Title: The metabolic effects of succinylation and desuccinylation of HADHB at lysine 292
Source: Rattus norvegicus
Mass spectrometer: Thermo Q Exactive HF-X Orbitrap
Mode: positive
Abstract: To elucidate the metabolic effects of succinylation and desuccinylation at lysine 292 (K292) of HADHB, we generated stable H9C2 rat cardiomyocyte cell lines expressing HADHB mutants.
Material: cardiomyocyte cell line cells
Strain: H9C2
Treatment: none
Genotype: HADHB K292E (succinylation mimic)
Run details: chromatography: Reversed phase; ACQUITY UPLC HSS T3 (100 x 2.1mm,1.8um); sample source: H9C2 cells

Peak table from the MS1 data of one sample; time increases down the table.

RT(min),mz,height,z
8.97,334.882,1.2e6,-
8.98,621.440,2.4e6,-
8.98,610.187,2.4e6,-
8.99,147.031,3.7e6,-
8.99,195.021,1.0e6,-
9.00,213.983,9.2e6,-
9.00,97.515,8.1e6,-
9.00,364.480,5.6e6,2
9.00,215.981,3.8e6,-
9.00,194.022,1.8e6,-
9.00,122.060,1.1e6,-
9.02,84.081,7.6e6,-
9.02,199.975,2.6e6,-
9.02,202.016,2.5e6,-
9.02,549.967,2.0e6,-
9.02,440.086,1.0e6,-
9.03,85.089,1.6e6,-
9.03,112.023,1.2e6,-
9.04,99.014,6.4e6,-
9.04,102.115,4.0e6,-
9.04,126.535,2.0e6,-
9.04,188.049,1.8e6,-
9.04,241.002,1.6e6,-
9.04,137.037,1.3e6,-
9.04,89.003,1.0e6,-
9.05,146.019,6.0e6,-
9.05,110.011,5.3e6,-
9.05,190.050,2.9e6,-
9.05,77.999,2.8e6,-
9.05,612.182,1.4e6,-
9.05,93.602,1.3e6,-
9.05,357.931,1.1e6,-
9.07,329.935,2.8e6,-
9.07,232.961,1.9e6,-
9.07,343.475,1.3e6,-
9.07,277.971,1.3e6,-
9.08,370.962,4.5e6,-
9.08,114.526,4.0e6,-
9.08,119.523,3.5e6,-
9.08,125.035,1.2e6,-
9.09,138.495,7.5e6,-
9.09,145.035,4.7e6,-
9.09,193.006,2.1e6,-
9.09,122.025,1.3e6,-
9.09,120.102,1.1e6,-
9.10,238.027,9.3e6,1
9.10,88.510,9.1e6,-
9.10,378.958,2.2e6,-
9.10,119.025,2.0e6,-
9.10,131.035,1.2e6,-
9.10,270.934,1.2e6,-
9.10,109.045,9.5e5,-
9.10,281.023,8.9e5,-
9.10,205.057,8.9e5,-
9.12,155.994,9.9e6,-
9.12,90.009,7.5e6,-
9.12,105.520,5.2e6,-
9.12,110.012,4.7e6,-
9.12,208.070,1.8e6,-
9.12,103.059,7.2e5,-
9.13,181.978,3.1e6,-
9.13,332.934,2.5e6,-
9.13,126.022,1.4e6,-
9.13,408.918,1.2e6,-
9.14,215.011,9.7e6,-
9.14,116.524,5.3e6,-
9.14,206.040,4.4e6,-
9.14,252.967,1.5e6,-
9.14,233.960,1.2e6,-
9.14,99.011,1.2e6,-
9.14,117.025,1.1e6,-
9.14,115.070,1.0e6,-
9.15,110.035,1.8e6,-
9.15,98.516,1.3e6,-
9.15,538.163,1.0e6,-
9.17,167.998,4.8e6,-
9.17,187.017,2.3e6,-
9.17,127.123,9.0e5,-
9.17,76.065,8.8e5,-
9.17,166.955,7.9e5,-
9.17,88.113,7.6e5,-
9.17,355.071,7.1e5,-
9.18,174.954,3.2e6,-
9.18,125.530,2.6e6,-
9.18,83.063,1.6e6,-
9.18,284.972,8.9e5,-
9.18,142.070,8.8e5,-
9.18,132.066,7.2e5,-
9.19,102.536,4.7e6,-
9.19,150.056,3.9e6,-
9.20,197.021,1.5e6,-
9.20,112.967,1.2e6,-
9.20,140.523,1.0e6,-
9.20,174.980,9.3e5,-
9.22,113.108,1.3e6,-
9.22,131.035,1.0e6,-
9.22,163.124,9.3e5,-
9.22,93.070,7.5e5,-
9.22,732.556,7.3e5,-
9.23,235.959,1.6e6,-
9.23,160.984,1.0e6,-
9.23,150.020,8.5e5,-
9.23,190.967,7.6e5,-
9.24,97.029,7.6e5,-
9.24,183.101,6.8e5,-
9.25,143.040,2.1e6,-
9.25,141.014,1.2e6,-
9.25,149.031,9.7e5,-
9.25,138.997,9.2e5,-
9.25,140.069,9.1e5,-
9.25,185.021,7.6e5,-
9.27,185.050,1.9e6,-
9.27,129.993,1.3e6,-
9.27,239.011,9.4e5,-
9.27,123.050,9.3e5,-
9.27,82.023,9.2e5,-
9.28,308.090,8.3e5,-
9.29,519.136,1.6e6,-
9.29,125.035,7.2e5,-
9.30,84.081,9.3e6,-
9.30,111.537,7.5e5,-
9.32,115.522,2.8e6,-
9.32,227.060,2.7e6,-
9.32,142.026,9.4e5,-
9.32,85.089,8.3e5,-
9.32,408.918,7.8e5,-
9.32,549.967,7.6e5,-
9.32,170.961,7.1e5,-
9.32,97.040,6.9e5,-
9.32,132.077,6.8e5,-
9.34,186.044,8.3e5,-
9.35,166.023,1.2e6,-
9.35,307.082,6.8e5,-
9.37,685.198,7.8e5,-
9.38,205.009,8.2e5,-
9.39,84.081,9.5e6,-
9.39,165.994,3.2e6,-
9.39,181.163,9.1e5,-
9.39,95.069,8.9e5,-
9.39,113.071,7.9e5,-
9.39,308.279,7.6e5,-
9.39,186.119,7.2e5,-
9.39,99.056,6.7e5,-
9.40,167.982,8.4e5,-
9.40,207.994,7.0e5,-
9.42,191.963,8.5e5,-
9.42,97.534,8.1e5,-
9.43,160.984,9.3e5,-
9.43,186.024,7.0e5,-
9.44,145.065,8.3e5,-
9.44,105.034,7.5e5,-
9.46,339.345,8.5e5,-
9.46,75.057,8.0e5,-
9.46,224.092,7.5e5,-
9.47,84.081,9.6e6,-
9.47,209.154,7.0e5,-
9.48,307.082,1.0e6,-
9.48,371.316,7.8e5,-
9.48,129.066,7.0e5,-
9.49,508.004,7.7e5,-
9.49,150.506,7.2e5,-
9.51,292.235,9.0e5,-
9.51,102.038,7.2e5,-
9.51,245.960,6.7e5,-
9.52,90.075,1.1e6,-
9.52,195.088,9.7e5,-
9.52,149.031,8.3e5,-
9.52,98.981,8.1e5,-
9.52,89.068,7.6e5,-
9.52,685.198,7.3e5,-
9.53,84.045,5.8e6,-
9.57,209.008,8.6e5,-
9.58,317.115,7.0e5,-
9.58,129.992,6.9e5,-
9.59,168.123,7.2e5,-
9.61,97.534,8.0e5,-
9.64,75.057,7.0e5,-
9.66,268.063,8.9e5,-
9.67,364.480,9.9e5,-
9.68,107.050,7.6e5,-
9.68,307.083,7.1e5,-
9.71,166.979,6.6e5,-
9.72,181.163,8.3e5,-
9.72,89.511,6.7e5,-
9.74,133.065,6.7e5,-
9.81,159.065,7.2e5,-
9.83,149.940,7.2e5,-
9.86,284.972,8.6e5,-
9.86,155.960,8.1e5,-
9.87,224.092,8.3e5,-
9.87,521.135,8.2e5,-
9.88,339.345,7.3e5,-
9.91,155.968,1.6e6,-
